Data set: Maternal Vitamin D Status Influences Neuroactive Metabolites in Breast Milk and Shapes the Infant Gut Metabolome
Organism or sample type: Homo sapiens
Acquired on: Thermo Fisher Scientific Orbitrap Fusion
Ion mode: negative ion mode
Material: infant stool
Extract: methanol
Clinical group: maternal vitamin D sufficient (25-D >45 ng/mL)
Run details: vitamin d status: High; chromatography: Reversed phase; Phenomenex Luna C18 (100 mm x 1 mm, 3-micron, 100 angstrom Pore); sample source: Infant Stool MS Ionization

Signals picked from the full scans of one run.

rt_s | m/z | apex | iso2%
1275 | 144.923 | 3.9e4 | -
1276 | 145.931 | 4.6e4 | -
1276 | 469.226 | 3.6e4 | -
1276 | 513.289 | 3.3e4 | -
1277 | 145.051 | 3.3e4 | -
1278 | 146.923 | 1.8e4 | -
1279 | 117.019 | 4.9e4 | -
1279 | 115.921 | 3.8e4 | -
1279 | 362.956 | 2.6e4 | -
1280 | 174.956 | 5.6e4 | -
1280 | 362.986 | 2.2e4 | -
1281 | 398.266 | 2.8e4 | -
1281 | 429.195 | 8.4e4 | 6
1281 | 362.982 | 2.3e4 | -
1281 | 202.071 | 2.1e4 | -
1281 | 146.923 | 2.0e4 | -
1283 | 387.184 | 8.0e4 | 7
1283 | 461.185 | 2.9e4 | -
1284 | 115.921 | 3.8e4 | -
1284 | 145.051 | 3.4e4 | -
1284 | 146.923 | 2.1e4 | -
1285 | 453.232 | 4.3e4 | -
1285 | 117.019 | 4.8e4 | -
1286 | 112.986 | 8.2e4 | -
1287 | 362.956 | 2.5e4 | -
1287 | 117.929 | 4.8e4 | -
1288 | 180.989 | 1.9e4 | -
1288 | 190.928 | 1.0e5 | -
1288 | 146.923 | 2.0e4 | -
1289 | 176.843 | 2.8e4 | -
1289 | 533.279 | 2.9e4 | -
1290 | 117.929 | 5.3e4 | -
1290 | 115.921 | 3.6e4 | -
1290 | 146.923 | 2.1e4 | -
1290 | 117.019 | 4.9e4 | -
1290 | 100.934 | 2.8e4 | -
1291 | 446.193 | 7.6e4 | -
1292 | 115.921 | 3.4e4 | -
1292 | 476.876 | 3.5e4 | -
1292 | 472.882 | 2.2e4 | -
1292 | 430.871 | 2.1e4 | -
1292 | 117.929 | 5.2e4 | -
1292 | 428.874 | 2.8e4 | -
1292 | 362.956 | 2.7e4 | -
1293 | 115.921 | 4.1e4 | -
1294 | 117.019 | 4.7e4 | -
1294 | 474.879 | 4.1e4 | -
1295 | 362.984 | 2.5e4 | -
1296 | 385.169 | 2.6e4 | -
1296 | 146.923 | 2.1e4 | -
1296 | 309.207 | 1.8e4 | -
1297 | 112.986 | 8.8e4 | -
1298 | 117.929 | 5.7e4 | -
1298 | 145.051 | 3.6e4 | -
1300 | 146.923 | 2.0e4 | -
1300 | 117.019 | 4.9e4 | -
1301 | 144.923 | 4.8e4 | -
1301 | 145.051 | 3.2e4 | -
1301 | 362.982 | 2.5e4 | -
1303 | 115.921 | 3.6e4 | -
1303 | 117.929 | 5.6e4 | -
1303 | 362.956 | 2.8e4 | -
1304 | 337.238 | 7.1e4 | -
1304 | 487.237 | 3.2e4 | -
1305 | 362.958 | 1.9e4 | -
1305 | 144.067 | 5.6e4 | -
1307 | 117.929 | 5.2e4 | -
1308 | 145.051 | 3.4e4 | -
1308 | 411.359 | 2.2e4 | -
1308 | 146.923 | 1.9e4 | -
1309 | 342.141 | 5.9e4 | -
1309 | 458.421 | 4.6e4 | 6
1309 | 389.091 | 2.6e4 | -
1310 | 112.986 | 8.4e4 | -
1310 | 117.929 | 5.7e4 | -
1310 | 202.072 | 1.8e4 | -
1311 | 361.238 | 5.0e4 | -
1311 | 427.179 | 2.6e4 | -
1311 | 362.982 | 2.5e4 | -
1311 | 265.181 | 2.1e4 | -
1313 | 362.958 | 2.2e4 | -
1314 | 144.067 | 5.6e4 | -
1314 | 512.269 | 3.5e4 | -
1314 | 145.051 | 3.1e4 | -
1315 | 112.986 | 7.7e4 | -
1315 | 146.923 | 2.1e4 | -
1317 | 115.921 | 3.6e4 | -
1318 | 295.228 | 2.2e4 | -
1320 | 608.318 | 6.3e4 | -
1320 | 530.302 | 5.5e4 | -
1320 | 400.143 | 2.6e4 | -
1320 | 362.983 | 2.4e4 | -
1320 | 279.125 | 1.8e4 | -
1320 | 612.261 | 3.9e4 | -
1321 | 117.929 | 4.6e4 | -
1321 | 115.921 | 3.3e4 | -
1321 | 543.339 | 1.9e4 | -
1322 | 384.156 | 2.7e4 | -
1323 | 117.019 | 4.6e4 | -
1323 | 145.051 | 3.2e4 | -
1323 | 115.921 | 4.2e4 | -
1325 | 362.956 | 2.5e4 | -
1325 | 146.923 | 1.8e4 | -
1326 | 383.153 | 1.1e5 | -
1326 | 445.180 | 2.0e4 | -
1327 | 445.170 | 2.7e4 | -
1328 | 112.986 | 7.9e4 | -
1328 | 117.929 | 5.2e4 | -
1328 | 115.921 | 4.1e4 | -
1329 | 362.956 | 2.4e4 | -
1329 | 489.180 | 2.5e4 | -
1329 | 314.234 | 3.4e4 | -
1329 | 145.051 | 3.2e4 | -
1329 | 352.154 | 2.2e4 | -
1330 | 117.929 | 5.4e4 | -
1330 | 146.923 | 2.0e4 | -
1330 | 112.986 | 7.9e4 | -
1330 | 117.019 | 4.4e4 | -
1330 | 100.934 | 2.9e4 | -
1330 | 399.148 | 2.7e4 | -
1331 | 511.274 | 3.8e4 | -
1331 | 545.279 | 2.1e4 | -
1332 | 115.921 | 3.9e4 | -
1333 | 131.071 | 3.9e4 | -
1333 | 272.231 | 3.7e4 | -
1334 | 112.986 | 8.3e4 | -
1335 | 129.056 | 5.3e4 | -
1335 | 145.051 | 3.3e4 | -
1335 | 339.215 | 2.2e4 | -
1335 | 146.923 | 1.9e4 | -
1336 | 362.983 | 2.6e4 | -
1337 | 112.986 | 7.8e4 | -
1337 | 129.056 | 5.7e4 | -
1337 | 117.929 | 5.5e4 | -
1337 | 115.921 | 4.3e4 | -
1338 | 564.372 | 4.4e4 | -
1338 | 446.193 | 2.5e4 | -
1338 | 146.923 | 2.0e4 | -
1339 | 385.169 | 2.9e4 | -
1339 | 445.190 | 9.9e4 | -
1340 | 362.983 | 2.5e4 | -
1341 | 112.986 | 8.1e4 | -
1342 | 117.019 | 4.6e4 | -
1343 | 100.934 | 3.3e4 | -
1343 | 144.992 | 1.9e4 | -
1344 | 591.390 | 3.4e4 | -
1344 | 144.923 | 5.5e4 | -
1344 | 115.921 | 4.3e4 | -
1345 | 174.956 | 4.7e4 | -
1346 | 129.056 | 5.6e4 | -
1346 | 144.067 | 5.3e4 | -
1346 | 146.923 | 2.1e4 | -
1347 | 515.305 | 3.6e4 | -
1347 | 112.986 | 7.9e4 | -
1348 | 117.929 | 5.4e4 | -
1348 | 115.921 | 4.3e4 | -
1352 | 515.206 | 5.6e4 | -
1352 | 451.258 | 2.6e4 | 24
1353 | 483.269 | 5.6e4 | -
1354 | 362.955 | 2.6e4 | -
1356 | 362.983 | 2.8e4 | -
1356 | 114.934 | 2.3e4 | -
1356 | 146.923 | 1.9e4 | -
1356 | 115.921 | 4.6e4 | -
1356 | 362.980 | 1.9e4 | -
1357 | 145.051 | 3.2e4 | -
1357 | 202.071 | 2.3e4 | -
1357 | 362.956 | 2.5e4 | -
1358 | 115.921 | 4.2e4 | -
1358 | 117.929 | 5.3e4 | -
1358 | 146.923 | 2.1e4 | -
1359 | 117.019 | 4.7e4 | -
1359 | 526.352 | 5.8e4 | -
1360 | 436.283 | 4.6e4 | -
1360 | 158.082 | 1.2e5 | -
1360 | 129.056 | 5.6e4 | -
1362 | 145.051 | 3.1e4 | -
1362 | 144.923 | 5.9e4 | -
1362 | 328.663 | 3.0e4 | -
1363 | 112.986 | 8.9e4 | -
1364 | 117.929 | 5.5e4 | -
1364 | 639.396 | 4.3e4 | -
1364 | 385.270 | 3.0e4 | -
1365 | 233.155 | 8.4e4 | -
1365 | 145.051 | 3.3e4 | -
1365 | 362.955 | 2.6e4 | -
1366 | 203.937 | 2.4e4 | -
1366 | 146.923 | 2.0e4 | -
1366 | 319.228 | 5.3e4 | -
1366 | 115.921 | 5.1e4 | -
1366 | 100.934 | 3.3e4 | -
1367 | 192.929 | 3.7e4 | -
1367 | 524.336 | 3.8e4 | -
1368 | 417.159 | 6.5e4 | -
1368 | 328.162 | 5.8e4 | -
1368 | 146.923 | 2.3e4 | -
1370 | 115.921 | 4.9e4 | -
1371 | 117.929 | 5.7e4 | -
1371 | 112.986 | 8.5e4 | -
1371 | 129.056 | 5.1e4 | -
